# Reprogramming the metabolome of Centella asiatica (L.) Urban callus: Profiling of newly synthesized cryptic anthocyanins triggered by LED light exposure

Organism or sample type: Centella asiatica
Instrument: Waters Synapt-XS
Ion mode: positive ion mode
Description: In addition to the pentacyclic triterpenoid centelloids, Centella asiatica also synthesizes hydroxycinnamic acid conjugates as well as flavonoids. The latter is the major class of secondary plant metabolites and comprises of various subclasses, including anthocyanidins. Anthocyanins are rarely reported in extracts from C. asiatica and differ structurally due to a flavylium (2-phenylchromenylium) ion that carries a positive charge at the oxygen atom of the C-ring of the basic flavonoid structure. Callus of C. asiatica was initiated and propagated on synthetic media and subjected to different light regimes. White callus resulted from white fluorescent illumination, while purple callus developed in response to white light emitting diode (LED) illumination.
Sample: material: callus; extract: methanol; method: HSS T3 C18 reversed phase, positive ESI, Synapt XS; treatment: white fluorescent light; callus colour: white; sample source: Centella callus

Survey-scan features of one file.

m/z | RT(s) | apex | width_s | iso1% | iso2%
851.337 | 533 | 2.2e2 | 2 | 60 | -
500.163 | 534 | 3.5e2 | 2 | - | -
401.198 | 534 | 2.3e2 | 1 | - | -
476.346 | 534 | 4.0e2 | 2 | - | -
493.177 | 534 | 2.2e2 | 3 | - | -
343.183 | 535 | 3.0e2 | 3 | - | -
200.008 | 535 | 2.6e2 | 13 | - | -
600.326 | 536 | 5.8e2 | 2 | 41 | -
548.178 | 536 | 3.7e2 | 3 | 40 | -
605.278 | 536 | 4.8e2 | 3 | - | -
479.133 | 536 | 4.5e2 | 3 | - | -
505.666 | 536 | 2.5e2 | 5 | - | -
354.315 | 536 | 2.7e2 | 3 | - | -
649.258 | 536 | 2.3e2 | 2 | - | -
279.191 | 536 | 2.2e2 | 3 | - | -
503.230 | 537 | 5.6e2 | 2 | - | -
548.170 | 537 | 3.4e2 | 1 | 41 | -
736.212 | 537 | 3.0e2 | 4 | - | -
503.241 | 537 | 4.8e2 | 3 | 40 | -
736.231 | 537 | 4.1e2 | 4 | 38 | -
505.162 | 537 | 3.0e2 | 8 | - | -
417.188 | 537 | 3.0e2 | 3 | 43 | -
922.313 | 537 | 5.4e2 | 4 | - | -
279.196 | 537 | 2.2e2 | 2 | - | -
566.221 | 537 | 4.3e2 | 2 | - | -
286.186 | 537 | 6.3e2 | 2 | - | -
922.291 | 537 | 5.1e2 | 3 | 50 | -
427.193 | 537 | 2.9e2 | 3 | - | -
765.264 | 538 | 5.6e2 | 3 | 46 | 14
286.182 | 538 | 5.0e2 | 3 | - | -
923.335 | 538 | 2.3e2 | 4 | - | -
481.213 | 538 | 3.4e2 | 2 | - | -
660.304 | 538 | 5.2e2 | 3 | - | -
354.320 | 538 | 2.9e2 | 4 | - | -
355.206 | 538 | 2.7e2 | 2 | - | -
455.162 | 538 | 2.4e2 | 2 | - | -
660.291 | 539 | 4.8e2 | 4 | - | -
187.143 | 539 | 5.9e2 | 3 | - | -
326.201 | 539 | 2.6e2 | 4 | - | -
548.169 | 539 | 4.3e2 | 5 | 32 | -
